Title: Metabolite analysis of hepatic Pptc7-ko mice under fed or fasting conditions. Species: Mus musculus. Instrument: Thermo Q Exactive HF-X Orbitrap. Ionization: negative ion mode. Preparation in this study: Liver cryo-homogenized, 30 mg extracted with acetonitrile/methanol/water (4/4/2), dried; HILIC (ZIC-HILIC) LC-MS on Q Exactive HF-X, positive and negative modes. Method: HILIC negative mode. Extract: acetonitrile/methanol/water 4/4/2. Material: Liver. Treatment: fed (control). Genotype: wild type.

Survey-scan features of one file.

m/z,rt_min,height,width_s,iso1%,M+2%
296.884,22.15,1.5e6,15,-,-
374.862,22.15,8.7e5,15,-,-
136.935,22.15,8.7e5,20,-,-
98.024,22.15,5.5e5,48,-,-
392.851,22.15,4.9e6,48,25,18
452.817,22.15,4.6e6,30,32,27
434.806,22.15,3.2e6,27,29,21
353.857,22.15,2.4e6,22,-,-
512.784,22.15,1.6e6,22,38,32
314.895,22.15,1.6e6,22,15,-
286.912,22.15,1.6e6,17,-,-
628.746,22.15,1.2e6,8,-,-
276.877,22.15,1.0e6,23,-,-
256.869,22.15,7.4e5,16,-,-
295.942,22.15,7.2e5,20,-,-
650.728,22.15,7.2e5,9,-,-
614.252,22.15,5.6e5,11,-,-
214.914,22.16,2.6e6,34,-,-
236.918,22.16,1.3e6,23,-,-
75.008,22.16,7.3e5,56,-,-
288.909,22.16,7.1e5,13,-,-
135.019,22.16,6.4e5,56,-,-
275.930,22.17,5.1e6,26,20,11
140.985,22.17,9.8e5,12,-,-
258.921,22.17,5.5e5,25,-,-
136.990,22.18,2.6e6,20,-,-
354.854,22.18,1.5e6,23,-,-
294.950,22.18,1.0e6,22,-,-
233.158,22.18,1.0e6,7,-,-
96.976,22.18,5.8e5,11,-,-
336.898,22.19,2.8e6,17,-,-
155.946,22.19,1.7e6,56,-,-
137.986,22.19,1.7e6,30,-,-
491.802,22.19,1.1e6,14,-,-
594.756,22.19,7.7e5,5,-,-
310.999,22.19,7.5e5,5,-,-
292.984,22.19,7.5e5,9,-,-
269.212,22.19,5.9e5,67,-,-
588.779,22.19,5.9e5,6,-,-
452.872,22.20,1.1e6,51,-,-
371.922,22.20,6.9e5,16,-,-
155.036,22.20,6.7e5,23,-,-
124.006,22.21,2.6e6,12,-,-
297.243,22.21,6.2e5,44,-,-
84.950,22.22,4.2e6,5,-,-
471.827,22.22,1.4e6,30,-,-
91.029,22.22,1.1e6,6,-,-
278.930,22.22,8.7e5,20,-,-
633.772,22.22,7.9e5,13,59,-
310.806,22.22,6.9e5,13,-,-
292.804,22.22,6.2e5,24,-,-
154.967,22.22,6.0e5,4,-,-
563.773,22.22,5.4e5,11,56,-
76.969,22.23,1.3e6,7,-,-
232.861,22.23,1.2e6,4,-,-
83.024,22.23,6.3e5,55,-,-
155.127,22.24,6.9e5,3,-,-
293.220,22.24,6.6e5,3,-,-
124.001,22.25,2.2e6,42,-,-
279.233,22.25,9.1e5,72,-,-
129.091,22.25,6.3e5,41,-,-
351.221,22.26,2.7e6,43,-,-
457.230,22.26,8.6e5,21,-,-
116.928,22.27,4.9e6,4,-,-
284.267,22.27,4.1e6,54,-,-
199.170,22.27,2.7e6,86,-,-
379.252,22.27,1.8e6,43,-,-
87.008,22.27,1.1e6,22,-,-
429.198,22.27,1.1e6,21,28,-
292.983,22.27,6.4e5,4,-,-
111.019,22.27,5.9e5,56,-,-
101.060,22.29,1.6e6,16,-,-
91.029,22.29,9.6e5,3,-,-
171.138,22.29,7.2e5,29,-,-
485.283,22.31,1.0e6,48,-,-
157.122,22.32,9.6e5,52,-,-
143.107,22.32,5.9e5,42,-,-
124.006,22.32,2.7e6,15,-,-
134.046,22.33,1.3e6,73,-,-
227.201,22.33,1.2e6,50,-,-
84.950,22.34,4.3e6,46,-,-
73.028,22.34,3.4e6,9,-,-
91.029,22.34,1.1e6,5,-,-
269.248,22.37,7.5e5,47,-,-
135.970,22.38,2.9e6,18,-,-
352.223,22.38,5.9e5,15,-,-
265.148,22.38,5.9e5,21,-,-
380.255,22.38,5.4e5,10,-,-
85.003,22.39,1.5e6,22,-,-
171.102,22.39,8.0e5,450,-,-
232.992,22.39,7.8e5,8,-,-
185.154,22.39,5.5e5,33,-,-
73.028,22.40,3.6e6,4,-,-
129.055,22.40,6.6e5,57,-,-
136.990,22.40,2.4e6,37,-,-
93.008,22.40,1.5e6,58,-,-
91.029,22.40,1.1e6,5,-,-
232.694,22.41,2.7e6,15,-,-
154.876,22.41,1.5e6,12,-,-
310.547,22.41,1.4e6,11,-,-
